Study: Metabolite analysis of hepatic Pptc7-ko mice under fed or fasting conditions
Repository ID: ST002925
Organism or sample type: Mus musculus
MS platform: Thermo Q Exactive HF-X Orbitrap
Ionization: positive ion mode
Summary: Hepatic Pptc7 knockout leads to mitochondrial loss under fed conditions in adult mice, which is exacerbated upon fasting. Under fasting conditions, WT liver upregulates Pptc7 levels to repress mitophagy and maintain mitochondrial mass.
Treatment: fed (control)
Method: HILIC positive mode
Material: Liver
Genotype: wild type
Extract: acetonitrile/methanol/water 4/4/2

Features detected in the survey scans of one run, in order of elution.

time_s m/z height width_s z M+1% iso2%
641 535.1634 4.4e5 3 - - -
641 810.5250 4.0e5 7 - - -
641 712.0923 3.8e5 3 - - -
641 754.1582 9.5e5 3 1 23 -
642 76.0221 6.3e5 4 - - -
642 80.0501 4.7e5 7 - - -
642 653.1212 3.5e5 5 - - -
642 190.1259 3.1e5 7 - - -
642 203.1390 2.4e6 6 - - -
642 100.0220 1.3e6 5 - - -
642 306.0750 8.4e5 5 - - -
642 307.7361 6.7e5 3 - - -
642 291.0642 5.6e5 5 - - -
642 76.0217 5.2e5 2 - - -
642 142.0322 3.9e5 5 - - -
643 233.0589 2.2e6 5 1 8 -
643 346.0467 1.6e6 6 - - -
643 162.0218 1.2e6 5 - - -
643 637.1571 1.0e6 4 1 25 -
643 308.4414 1.0e6 3 - - -
643 131.0472 7.7e5 5 - - -
643 177.0327 7.0e5 5 - - -
643 590.2137 6.2e5 3 2 48 -
643 147.5142 4.7e5 3 - - -
643 245.0591 4.4e5 6 - - -
643 307.7465 4.2e5 2 - - -
643 146.6408 4.0e5 5 - - -
643 290.0803 3.9e5 5 - - -
643 306.7719 3.8e5 3 - - -
643 322.0700 3.8e5 6 - - -
643 309.4186 3.4e5 3 - - -
643 340.0807 3.4e5 7 - - -
643 235.1652 2.9e5 11 - - -
643 375.1985 2.7e5 6 - - -
644 148.0736 3.3e6 5 - - -
644 102.0554 1.6e6 6 - - -
644 166.0532 3.3e5 8 - - -
645 169.9857 1.5e6 4 - - -
645 352.0548 1.0e6 3 - - -
645 790.1042 9.1e5 4 1 31 -
645 809.5222 6.7e5 7 - - -
645 659.1384 5.3e5 5 - - -
645 334.1856 4.3e5 6 - - -
645 225.0535 3.5e5 6 - - -
645 302.0540 3.3e5 4 - - -
645 242.0634 3.1e5 4 - - -
645 613.1586 2.8e5 5 - - -
645 112.0396 2.6e5 3 - - -
645 169.0583 1.9e6 5 - - -
645 90.0555 1.6e6 5 - - -
646 275.1599 2.7e6 5 1 17 -
646 100.0874 1.8e6 15 - - -
646 124.0871 1.7e6 4 - - -
646 185.0323 2.8e5 4 - - -
646 190.1186 9.2e5 5 - - -
646 791.5124 4.0e5 4 1 65 -
646 191.0403 3.8e5 4 - - -
646 205.0819 3.5e5 4 - - -
646 261.1192 3.1e5 2 - - -
646 148.0039 2.9e5 13 - - -
646 255.0644 2.8e5 6 - - -
647 133.0739 9.0e5 5 - - -
647 332.1704 6.6e5 5 - - -
647 90.0919 5.2e5 25 - - -
647 241.0488 4.0e5 4 - - -
647 173.0921 2.8e5 5 - - -
647 554.0782 2.8e5 3 - - -
648 84.0643 4.1e5 9 - - -
648 178.9926 3.5e5 3 - - -
648 74.0971 1.3e6 10 - - -
648 292.1753 1.0e6 7 - - -
648 104.9927 7.3e5 6 - - -
648 144.9822 4.7e5 6 - - -
648 69.0454 3.3e5 7 - - -
648 136.0482 2.7e5 6 - - -
648 146.9808 2.5e5 6 - - -
649 381.1591 9.5e5 8 1 25 -
649 147.0893 7.9e5 3 - - -
649 218.1135 7.7e5 3 - - -
649 86.0606 5.6e5 5 - - -
649 288.2896 4.3e5 28 - - -
649 128.0820 4.3e5 4 - - -
649 474.1460 3.6e5 5 - - -
649 370.0979 2.9e5 3 - - -
649 130.0610 1.6e6 4 - - -
649 233.1131 1.1e6 5 - - -
649 304.2996 9.6e5 63 - - -
649 318.5596 8.2e5 5 - - -
649 317.8183 5.8e5 5 - - -
649 263.1711 3.1e5 3 - - -
649 344.1670 2.7e5 4 - - -
649 241.1069 2.6e5 5 - - -
649 317.8295 2.5e5 3 - - -
650 348.2015 2.5e6 5 1 19 -
650 319.1500 1.6e6 3 1 19 -
650 380.1550 1.5e6 15 - - -
650 261.1266 1.0e6 10 - - -
650 611.0263 8.8e5 5 - - -
650 309.1293 6.4e5 10 - - -
650 150.0947 5.6e5 12 - - -
650 345.1745 5.0e5 4 - - -
650 259.1175 4.3e5 5 - - -
650 576.0740 3.9e5 3 - - -
650 192.0242 3.9e5 4 - - -
650 163.0713 3.7e5 5 - - -
650 244.0749 3.5e5 5 - - -
650 665.4597 2.9e5 11 - - -
650 260.0949 2.9e5 8 - - -
650 924.1985 2.6e5 2 - - -
650 347.1560 2.4e6 3 1 17 -
650 292.1212 5.0e5 7 - - -
650 316.8062 4.8e5 6 - - -
650 261.1014 4.7e5 5 - - -
650 319.5852 4.7e5 6 - - -
650 438.1786 4.3e5 5 - - -
650 874.1445 3.2e5 4 - - -
650 227.0338 2.6e5 6 - - -
651 97.0289 2.4e6 4 1 5 -
651 394.1525 8.4e5 7 1 20 -
651 699.1153 3.9e5 4 - - -
651 307.0328 3.8e5 3 - - -
652 809.0112 1.7e6 4 - - -
652 332.1562 1.4e6 4 - - -
652 426.9911 1.3e6 5 - - -
652 642.0940 7.8e5 3 - - -
652 567.0618 7.2e5 5 - - -
652 147.9423 6.5e5 7 - - -
652 87.0558 4.0e5 8 - - -
652 605.0174 3.3e5 5 - - -
652 316.5402 3.2e5 6 - - -
652 415.2112 2.8e5 19 - - -
652 144.1019 2.4e6 6 1 9 -
652 552.0626 1.8e6 5 1 20 -
652 331.1860 1.5e6 6 1 20 -
652 810.5062 7.1e5 5 1 65 -
652 247.1288 6.3e5 5 - - -
652 270.0640 5.1e5 4 - - -
652 172.0604 2.7e5 5 - - -
653 85.0289 8.2e5 8 - - -
653 125.0711 5.4e5 7 - - -
653 80.0501 4.6e5 5 - - -
653 149.0575 1.3e6 5 - - -
653 189.0870 7.2e5 7 - - -
653 131.0340 5.8e5 4 - - -
653 147.6200 5.2e5 4 - - -
653 148.5028 5.2e5 5 - - -
654 249.1079 7.8e5 5 - - -
654 337.0793 4.5e5 4 - - -
654 226.0376 3.6e5 5 - - -
654 324.0588 3.4e5 4 - - -
654 231.0982 2.7e5 12 - - -
654 117.0661 2.7e6 11 1 7 -
654 260.1604 7.5e5 4 - - -
654 700.0987 5.7e5 4 - - -
654 524.0577 3.9e5 4 - - -
654 74.0243 3.8e5 5 - - -
654 256.0928 3.0e5 5 - - -
654 328.1387 2.7e5 6 - - -
655 212.0950 3.3e6 7 1 10 6
655 234.0872 2.6e6 5 1 17 -
655 291.1548 2.4e6 5 1 13 -
655 154.1338 1.3e6 5 - - -
655 332.5615 1.2e6 5 2 23 -
655 542.0685 1.0e6 5 1 18 -
655 172.0715 8.3e5 4 - - -
655 564.0503 5.6e5 3 - - -
655 379.1532 5.5e5 3 - - -
655 374.1291 4.0e5 3 - - -
655 347.1896 4.0e5 8 - - -
655 272.0797 4.0e5 4 - - -
655 95.0609 3.9e5 6 - - -
655 314.1365 3.6e5 3 - - -
655 171.0895 3.4e5 11 - - -
655 305.1274 3.4e5 4 - - -
655 332.3308 3.3e5 21 - - -
655 702.0711 3.3e5 3 - - -
655 423.1792 3.3e5 3 1 35 -
655 88.0399 2.4e6 5 - - -
655 90.0555 1.3e6 6 - - -
655 257.0895 8.5e5 4 - - -
655 362.1026 4.4e5 3 - - -
655 320.1701 3.5e5 5 - - -
655 116.0345 2.8e5 7 - - -
655 180.0688 2.5e5 3 - - -
656 124.0871 3.2e6 13 1 8 -
656 100.0873 2.2e6 2 1 6 -
656 126.0221 2.0e6 25 - - -
656 138.0581 9.3e5 6 - - -
656 132.0657 5.6e5 14 - - -
656 120.0478 3.4e5 5 - - -
656 109.0764 3.2e5 11 - - -
657 112.1124 1.1e6 6 1 7 -
657 348.4896 3.6e5 2 - - -
657 148.0967 1.1e6 11 - - -
657 130.0864 9.7e5 6 - - -
657 298.0966 9.5e5 5 - - -
657 160.1080 7.7e5 4 - - -
657 318.1551 4.7e5 6 - - -
657 260.0530 4.3e5 5 - - -
657 637.1354 4.2e5 8 - - -
